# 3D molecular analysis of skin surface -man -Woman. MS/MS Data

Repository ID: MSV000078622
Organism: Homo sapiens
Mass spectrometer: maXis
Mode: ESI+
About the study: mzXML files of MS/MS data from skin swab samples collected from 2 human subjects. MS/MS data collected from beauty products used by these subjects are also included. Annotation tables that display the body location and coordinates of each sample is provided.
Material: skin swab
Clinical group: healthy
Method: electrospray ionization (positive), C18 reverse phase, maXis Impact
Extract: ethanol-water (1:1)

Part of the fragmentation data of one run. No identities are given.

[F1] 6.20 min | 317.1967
tall (30-100%): 314.3616 / 315.2254
medium (10-30%): 79.9319 / 100.0487 / 125.0597 / 185.0198 / 205.0809 / 299.0397 / 315.1418 / 315.3438

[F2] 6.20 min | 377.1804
tall (30-100%): 297.2399
medium (10-30%): 293.6786 / 298.2429
short (0-10%): 106.9281 / 151.1657 / 162.0791 / 288.7852 / 318.2120 / 375.1558 / 375.2444

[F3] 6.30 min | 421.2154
tall (30-100%): 146.9871 / 247.1200 / 251.2096 / 309.0640 / 337.2052 / 341.2648 / 359.2184 / 370.6986 / 404.0838 / 419.1805

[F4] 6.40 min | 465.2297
tall (30-100%): 385.2907 / 386.2964
medium (10-30%): 339.1557 / 365.1423 / 387.2975
short (0-10%): 130.0079 / 295.8861 / 384.9397 / 425.1853 / 443.1752

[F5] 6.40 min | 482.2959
tall (30-100%): 113.0231 / 154.0963 / 164.1352 / 173.9053 / 268.8981 / 283.2645 / 284.2610 / 305.2001 / 306.1290 / 353.3141

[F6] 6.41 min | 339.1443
tall (30-100%): 102.0912 / 142.8122 / 142.9379 / 183.2191 / 217.2039 / 248.2537 / 257.1006 / 301.1415 / 313.1389 / 337.1138

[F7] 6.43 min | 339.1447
tall (30-100%): 98.1255 / 123.1292 / 142.9413 / 144.9413 / 279.0489 / 293.0621 / 301.1409 / 318.8907 / 337.3587
medium (10-30%): 270.9709

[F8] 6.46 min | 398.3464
tall (30-100%): 181.1189 / 205.1469 / 217.1013 / 228.1964 / 246.2794 / 292.7693 / 296.2913 / 338.2623 / 340.1648 / 368.1936

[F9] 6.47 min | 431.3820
tall (30-100%): 309.2783 / 310.2793 / 324.3300 / 325.3345 / 326.3323 / 397.2411 / 428.3660 / 428.4328 / 429.3228 / 429.3736

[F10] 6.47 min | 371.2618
tall (30-100%): 135.1237 / 219.2175 / 236.1492 / 259.9547 / 283.2648 / 284.2804 / 352.3574 / 356.2866 / 369.1705 / 369.2558

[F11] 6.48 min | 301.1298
tall (30-100%): 116.0621 / 163.1503 / 165.0877 / 168.0384 / 173.1820 / 181.1217 / 181.1565 / 259.1983 / 284.2589 / 285.1722

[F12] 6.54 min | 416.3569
tall (30-100%): 283.2653 / 284.2641 / 297.2821
medium (10-30%): 189.0123 / 301.2848 / 333.6995 / 367.6976 / 406.1230 / 414.2755 / 414.4462

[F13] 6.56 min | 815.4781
tall (30-100%): 217.0898 / 233.0741 / 257.1425 / 301.1847 / 309.6910 / 355.1460 / 481.2126 / 549.7856 / 734.4163 / 812.8814

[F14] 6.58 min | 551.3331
tall (30-100%): 142.0605 / 465.2436
medium (10-30%): 111.0454 / 127.0406 / 156.0752 / 287.1447 / 303.0490 / 385.2018 / 451.2258 / 457.2056

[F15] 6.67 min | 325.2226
tall (30-100%): 95.0942 / 97.0680 / 121.0931 / 152.1560 / 182.1649 / 187.1673 / 249.1137 / 251.0333 / 285.2779 / 323.2159

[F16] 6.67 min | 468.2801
tall (30-100%): 91.0554 / 309.1518 / 332.2071 / 363.1935 / 395.1341 / 405.3131 / 420.9572 / 424.7709 / 466.5481 / 466.7688

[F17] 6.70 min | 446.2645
tall (30-100%): 188.1131 / 310.3123 / 363.9332 / 373.1471 / 395.7155 / 406.9531 / 411.3606 / 424.2828 / 435.2932 / 443.3290

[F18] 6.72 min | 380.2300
tall (30-100%): 135.0056 / 142.9478 / 283.1826 / 289.1001 / 290.9606 / 341.2109 / 363.1862 / 377.2365 / 377.3254 / 378.3350

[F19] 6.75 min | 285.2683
tall (30-100%): 129.0929 / 151.1146 / 151.1464 / 186.1614 / 193.9962 / 240.1381 / 240.2738 / 243.1944 / 245.0692 / 265.2495

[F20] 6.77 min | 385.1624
tall (30-100%): 204.0993 / 227.0615 / 324.3150 / 325.2545 / 326.0158 / 327.2170 / 341.2209 / 342.2190 / 360.2357 / 368.1820

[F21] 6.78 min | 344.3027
tall (30-100%): 131.0514 / 212.0122 / 233.9100 / 253.9231 / 259.0091 / 273.0582 / 305.2488 / 311.1070 / 328.1896 / 342.2227

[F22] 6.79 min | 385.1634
tall (30-100%): 108.8712 / 134.9710 / 180.9207 / 227.0585 / 253.1847 / 285.0677 / 342.2172 / 362.2382 / 383.3016 / 383.4224

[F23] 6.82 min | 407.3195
tall (30-100%): 239.1484 / 310.1457
medium (10-30%): 133.0475 / 133.0888 / 133.1094 / 177.1115 / 240.8723 / 264.1678 / 301.2723 / 347.1595

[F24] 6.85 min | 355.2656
tall (30-100%): 102.0589 / 244.2160 / 244.9162 / 249.1792 / 297.2393 / 313.1878 / 313.2899 / 338.1775 / 353.1718 / 353.2654

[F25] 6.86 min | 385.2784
tall (30-100%): 383.1820
medium (10-30%): 222.9928 / 273.1205 / 343.2207 / 365.7117 / 371.2197 / 376.1202
short (0-10%): 133.0865 / 298.1631 / 324.3434

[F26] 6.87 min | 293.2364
tall (30-100%): 160.1355
medium (10-30%): 100.0786 / 142.1263 / 189.0448 / 249.2202 / 250.9951 / 255.2310 / 256.2047 / 274.2233 / 279.1319

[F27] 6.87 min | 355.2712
tall (30-100%): 94.9292 / 241.1628 / 293.2664 / 295.2803 / 297.2396 / 313.2860 / 314.2913 / 331.3019 / 353.2645 / 353.3633

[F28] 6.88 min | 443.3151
tall (30-100%): 131.0103 / 144.9364 / 145.1137 / 208.9231 / 244.2224 / 315.1914 / 396.2418 / 402.9324 / 441.2449 / 441.3091

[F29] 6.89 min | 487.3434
tall (30-100%): 154.9644 / 191.8733 / 199.1264 / 255.2278 / 353.1867 / 407.3582 / 435.3841 / 469.3339 / 484.9467 / 485.2997

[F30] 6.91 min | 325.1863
tall (30-100%): 95.0882 / 102.9837 / 165.1665 / 185.1496 / 247.2542 / 267.1906 / 285.2775 / 285.7867 / 303.2941 / 320.9332

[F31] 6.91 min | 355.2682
tall (30-100%): 103.0584 / 151.0752 / 253.2825 / 257.1513 / 286.3151 / 293.2695 / 297.2385 / 311.0503 / 331.3077 / 353.3412

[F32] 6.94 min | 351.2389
tall (30-100%): 197.9822 / 260.9882 / 271.2652 / 289.0218 / 289.9529 / 331.2892 / 349.1828 / 349.2259
medium (10-30%): 131.0557 / 349.2742

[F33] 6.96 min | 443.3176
tall (30-100%): 115.9717 / 198.1333 / 255.2355 / 329.1736 / 334.1892 / 341.8427 / 382.7867 / 382.8996 / 431.7744 / 441.2910

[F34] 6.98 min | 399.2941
tall (30-100%): 311.2931
medium (10-30%): 182.0247 / 248.8022 / 262.8593 / 283.2691 / 311.1765 / 312.2945 / 350.9944 / 395.8056 / 397.2196

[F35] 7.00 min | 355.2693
tall (30-100%): 85.8845 / 109.1016 / 201.1221 / 217.1068 / 243.8927 / 271.2129 / 291.9896 / 331.3030 / 332.3043 / 347.0132

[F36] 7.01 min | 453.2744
tall (30-100%): 185.8896 / 259.8612 / 307.1390 / 362.2225 / 362.6999 / 382.2188 / 411.2025 / 413.3965 / 432.3869 / 451.2098

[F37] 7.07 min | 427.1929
tall (30-100%): 151.1511 / 190.0227 / 231.0547 / 277.0909 / 311.3001 / 341.9426 / 364.1910 / 383.0988 / 411.2795 / 425.2812

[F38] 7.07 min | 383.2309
tall (30-100%): 107.0723 / 187.0283 / 187.0500 / 188.0311 / 282.0751 / 297.0885 / 303.2874 / 304.2828 / 343.1985 / 360.6528

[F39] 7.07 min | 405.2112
tall (30-100%): 325.2726 / 326.2740
medium (10-30%): 210.9471 / 255.0339 / 299.2085 / 348.2898 / 357.2522 / 378.3503 / 386.7452 / 388.1789

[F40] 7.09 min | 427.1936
tall (30-100%): 132.9625 / 142.9382 / 269.1949 / 292.2958 / 317.2225 / 360.0332 / 369.4503 / 386.1779 / 403.0042 / 425.2831

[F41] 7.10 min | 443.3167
tall (30-100%): 188.9845 / 297.9912 / 299.9558 / 311.2953 / 312.3085 / 354.2120 / 397.2366 / 441.2665 / 441.3042
medium (10-30%): 321.2115

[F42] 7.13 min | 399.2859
tall (30-100%): 297.3012 / 302.1691 / 311.2854 / 312.2978 / 318.7697 / 321.1652 / 325.2399 / 350.7004 / 381.2937 / 397.2327

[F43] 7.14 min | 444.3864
tall (30-100%): 311.2978 / 312.2977 / 442.0026
medium (10-30%): 161.1937 / 182.0814 / 285.1717 / 337.2817 / 359.2068 / 410.3680 / 441.2583

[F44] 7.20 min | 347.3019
tall (30-100%): 151.0964 / 158.0213 / 273.0648 / 289.1509 / 306.1151 / 307.2721 / 327.2457 / 333.2974

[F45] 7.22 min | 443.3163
tall (30-100%): 140.0719 / 169.1208 / 184.8929 / 207.1010 / 271.1708 / 279.1421 / 285.0947 / 308.9977 / 312.2993 / 441.2650

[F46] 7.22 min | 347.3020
tall (30-100%): 151.1029 / 189.0231 / 216.0559 / 228.9395 / 271.2527 / 271.7347 / 333.3068 / 341.2001 / 345.0964 / 347.3068

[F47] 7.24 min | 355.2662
tall (30-100%): 332.3050 / 338.3417
medium (10-30%): 150.9263 / 212.1990 / 235.8895 / 283.2834 / 293.2668 / 314.2882 / 321.3141 / 339.3457

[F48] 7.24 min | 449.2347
tall (30-100%): 369.2956
medium (10-30%): 247.0921 / 301.1051 / 311.2546 / 370.3045 / 371.3028 / 376.7887 / 427.7948 / 428.3671 / 447.2903

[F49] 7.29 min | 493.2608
tall (30-100%): 413.3246
medium (10-30%): 226.9568 / 270.2216 / 307.7016 / 403.1569 / 412.6981 / 414.3297 / 429.2491 / 490.3235 / 491.3005

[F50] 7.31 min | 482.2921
tall (30-100%): 285.2293 / 295.2740 / 317.8330 / 385.7175 / 398.2335 / 401.1576 / 425.3495 / 463.5416 / 474.0239 / 480.2396

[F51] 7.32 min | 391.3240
tall (30-100%): 121.0319 / 167.0854 / 167.9946 / 195.1197 / 251.0555 / 348.1828 / 371.3123 / 375.0064 / 389.2664 / 391.3224

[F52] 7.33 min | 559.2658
tall (30-100%): 142.9431 / 146.0887 / 163.0282 / 230.1424 / 292.9158 / 294.9388 / 303.2185 / 311.2944 / 330.6710 / 533.9997

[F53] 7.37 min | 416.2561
tall (30-100%): 271.2329 / 296.2010 / 369.2266 / 373.1585 / 379.2064 / 393.2610 / 399.2860 / 400.3285 / 414.3309 / 414.3890

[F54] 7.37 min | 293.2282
tall (30-100%): 160.1346 / 161.0607
medium (10-30%): 102.0912 / 134.1008 / 157.0597 / 160.1561 / 161.1406 / 185.1527 / 244.1199 / 269.1657

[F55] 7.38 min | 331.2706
tall (30-100%): 239.2367 / 240.2429 / 313.2729 / 314.2795
medium (10-30%): 95.0883 / 123.1190 / 137.1318 / 162.9672 / 221.2284 / 257.2528

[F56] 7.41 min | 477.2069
tall (30-100%): 154.0321 / 197.2245 / 283.1861 / 328.8677 / 385.2756 / 415.2727 / 452.2277 / 465.9349 / 471.0431 / 475.2874

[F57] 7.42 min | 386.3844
tall (30-100%): 82.1009 / 299.1847 / 368.3897
medium (10-30%): 135.0034 / 135.1028 / 203.0205 / 209.1161 / 223.1148 / 325.2079 / 368.1362

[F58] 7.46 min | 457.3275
tall (30-100%): 120.0987 / 135.0079 / 145.1042 / 196.0775 / 227.1304 / 340.2448 / 395.2529 / 395.3275 / 455.2453 / 455.3362

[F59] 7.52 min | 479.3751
tall (30-100%): 131.0764 / 133.0935 / 175.0802 / 221.1337 / 283.1764 / 284.2619 / 294.8293 / 368.8734 / 445.3099 / 477.2971

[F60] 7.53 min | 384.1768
tall (30-100%): 280.9602 / 312.1924 / 315.0009 / 334.7505 / 338.2108 / 341.9465 / 353.2094 / 368.4034 / 377.1631 / 382.3109

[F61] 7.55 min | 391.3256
tall (30-100%): 127.1489 / 130.9374 / 133.0894 / 177.1135 / 195.1253 / 199.2107 / 216.1288 / 233.1769 / 333.6772 / 389.1479

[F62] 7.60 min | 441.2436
tall (30-100%): 79.8804 / 151.0950 / 331.0581 / 349.9186 / 359.2486 / 366.2182 / 380.1099 / 399.2424 / 408.2668 / 439.1907

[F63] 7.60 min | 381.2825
tall (30-100%): 90.8921 / 123.9696 / 245.1097 / 282.9785 / 317.1945 / 366.3553 / 367.2013 / 367.4378 / 379.2781 / 379.3343

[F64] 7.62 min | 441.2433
tall (30-100%): 133.0936 / 157.0548 / 191.1575 / 279.1023 / 313.8931 / 381.2956 / 387.1293 / 439.2172 / 439.3006 / 439.3431

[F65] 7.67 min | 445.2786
tall (30-100%): 94.0897 / 311.9183 / 361.3298 / 362.3367 / 371.3541 / 385.2209 / 386.9334 / 442.8108 / 443.2925 / 443.3210

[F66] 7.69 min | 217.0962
tall (30-100%): 104.0243 / 141.1595 / 153.1466 / 192.1049 / 192.9996
short (0-10%): 198.8205

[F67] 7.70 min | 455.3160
tall (30-100%): 133.0934 / 184.8873 / 244.1385 / 298.9470 / 372.1942 / 413.3362 / 452.4219 / 452.7860 / 453.2773 / 453.3326

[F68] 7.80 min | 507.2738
tall (30-100%): 427.3442 / 428.3454
medium (10-30%): 123.0210 / 188.9491 / 230.1091 / 257.9980 / 296.3517 / 426.1251 / 449.7849 / 505.3350

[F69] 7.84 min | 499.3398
tall (30-100%): 151.0167 / 226.9595 / 228.7588 / 283.1089 / 289.7907 / 330.9313 / 458.9297 / 463.2797 / 496.3098 / 497.3534

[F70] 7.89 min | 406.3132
tall (30-100%): 141.1642 / 177.1146 / 195.1257 / 243.2159 / 303.6895 / 335.1217 / 339.0492 / 360.3270 / 361.1745 / 387.3717

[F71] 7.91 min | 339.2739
tall (30-100%): 183.9389 / 186.1450 / 218.0405 / 251.0488 / 270.9774 / 276.8726 / 282.2893 / 319.0222 / 329.1166 / 337.2007

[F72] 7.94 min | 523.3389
tall (30-100%): 112.9660 / 263.2116 / 313.2764 / 320.8661 / 350.7380 / 369.2290 / 474.9207 / 504.3173 / 505.3054 / 521.3522

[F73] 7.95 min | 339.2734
tall (30-100%): 152.9177 / 199.2192 / 200.8684 / 213.8967 / 221.9748 / 278.0757 / 298.0910 / 321.2153 / 321.3080 / 337.3294

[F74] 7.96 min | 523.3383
tall (30-100%): 210.1186 / 339.2986 / 386.7963 / 398.2489 / 441.2292 / 452.3013 / 452.8285 / 484.9645 / 507.9119 / 521.3427

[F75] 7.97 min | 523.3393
tall (30-100%): 205.1164 / 268.9601 / 270.0741 / 271.3116 / 290.0313 / 345.3920 / 406.1345 / 489.7925 / 504.3216 / 521.3479

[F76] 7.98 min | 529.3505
tall (30-100%): 314.2703 / 315.2234 / 327.2277 / 375.1948 / 468.2571 / 487.9446 / 496.2833 / 497.2590 / 526.4016 / 527.4431

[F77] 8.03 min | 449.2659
tall (30-100%): 381.2963 / 382.3052 / 447.3040
medium (10-30%): 150.1621 / 167.0363 / 265.1781 / 268.2329 / 355.2618 / 391.1842 / 403.2763

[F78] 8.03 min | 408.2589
tall (30-100%): 123.1248 / 148.1256 / 171.0490 / 270.9774 / 296.1805 / 373.2778 / 378.3003 / 387.2700 / 388.2790 / 406.2127

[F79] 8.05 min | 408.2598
tall (30-100%): 182.8907 / 194.1320 / 271.0004 / 343.8997 / 364.2825 / 373.2856 / 405.1768 / 405.2889 / 406.1787 / 406.2188

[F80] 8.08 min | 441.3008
tall (30-100%): 176.1272 / 323.2158 / 341.2810 / 359.0283 / 381.2941 / 406.3152 / 408.2739 / 422.0601 / 438.2501 / 439.3525

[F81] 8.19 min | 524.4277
tall (30-100%): 507.4245 / 508.4260 / 522.5961
medium (10-30%): 151.1516 / 155.0813 / 256.3106 / 270.3070 / 357.3337 / 510.4233 / 521.3564

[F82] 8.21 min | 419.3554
tall (30-100%): 133.0887 / 177.1158 / 195.1246 / 225.2570
medium (10-30%): 133.1100 / 140.9639 / 171.1354 / 176.2042 / 253.1729 / 359.7176

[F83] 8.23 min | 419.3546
tall (30-100%): 107.0748 / 111.0814 / 132.8782 / 133.0987 / 141.8276 / 195.1270 / 223.2434 / 225.2622 / 363.3689 / 417.1455

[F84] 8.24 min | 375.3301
tall (30-100%): 151.0979 / 373.2659
medium (10-30%): 94.0263 / 95.0925 / 113.1377 / 123.9944 / 133.0869 / 150.9781 / 189.0565 / 331.9541

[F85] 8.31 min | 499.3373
tall (30-100%): 119.0877 / 135.0135 / 210.1114 / 214.1718 / 226.9532 / 315.2256 / 353.3031 / 455.3080 / 479.9860 / 496.8187

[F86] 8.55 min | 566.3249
tall (30-100%): 532.3565 / 532.8521
medium (10-30%): 199.1784 / 244.1713 / 270.9825 / 401.9493 / 430.9091 / 510.3335 / 533.3597 / 562.1046

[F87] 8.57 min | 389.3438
tall (30-100%): 127.1515 / 141.1629 / 149.0265 / 185.9970 / 197.2231 / 252.9680 / 255.2692 / 281.7298
medium (10-30%): 268.3129 / 313.3095

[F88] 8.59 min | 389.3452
tall (30-100%): 117.0923 / 127.1493 / 197.2260 / 198.2330 / 229.2661 / 255.2695 / 256.2705 / 306.0090 / 313.3093 / 387.2646

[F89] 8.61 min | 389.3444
tall (30-100%): 113.1332 / 127.1526 / 141.1654 / 197.2281 / 198.2337 / 213.2223 / 255.2665 / 256.2661 / 310.6842 / 313.3070

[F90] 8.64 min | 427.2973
tall (30-100%): 124.9294 / 185.1430 / 205.1224 / 207.2597 / 222.9408 / 226.9507 / 289.9145 / 359.1452 / 383.1404 / 425.2904

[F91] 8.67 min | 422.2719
tall (30-100%): 173.8144 / 175.0364 / 214.2531 / 271.0968 / 353.2615 / 354.0083 / 359.2166 / 383.2258 / 403.3424 / 420.2490

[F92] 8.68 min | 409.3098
tall (30-100%): 135.0024 / 182.8539 / 196.9601 / 240.1979 / 270.9738 / 298.0549 / 370.9152 / 378.3719 / 380.1312 / 406.1206

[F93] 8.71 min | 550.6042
tall (30-100%): 163.0724 / 298.3546 / 299.3518 / 315.0030 / 316.0952 / 411.9486 / 423.3596 / 505.2414 / 541.9406 / 548.3590

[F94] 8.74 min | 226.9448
tall (30-100%): 112.9710 / 119.9884 / 132.9361 / 161.1621 / 167.1430 / 186.1952 / 197.1057 / 225.1033
medium (10-30%): 158.9662

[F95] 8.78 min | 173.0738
tall (30-100%): 75.0099 / 109.1064 / 150.9758 / 157.0829

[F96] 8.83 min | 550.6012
tall (30-100%): 150.0119 / 152.1839 / 200.2498 / 279.2070 / 298.3473 / 413.2866 / 504.2400 / 510.4838 / 538.3656 / 548.8578

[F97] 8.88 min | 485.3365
tall (30-100%): 143.0725 / 156.0424 / 183.1045 / 207.9679 / 239.1446 / 372.8997 / 427.2993 / 443.2786 / 483.2576 / 483.2995

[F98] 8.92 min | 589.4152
tall (30-100%): 184.8859 / 187.0541 / 314.9994 / 357.1569 / 406.9516 / 422.9502 / 553.8692 / 580.6453 / 586.9927 / 587.5916

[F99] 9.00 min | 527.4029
tall (30-100%): 242.0452 / 256.9707 / 310.0174 / 342.7983 / 357.1446 / 481.3620 / 517.9819 / 524.2188 / 525.2923 / 525.8192

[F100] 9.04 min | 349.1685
tall (30-100%): 214.9701 / 218.1775 / 236.9367 / 264.9655 / 303.7050 / 333.4099 / 345.8597 / 347.1354 / 347.1768
short (0-10%): 163.1025
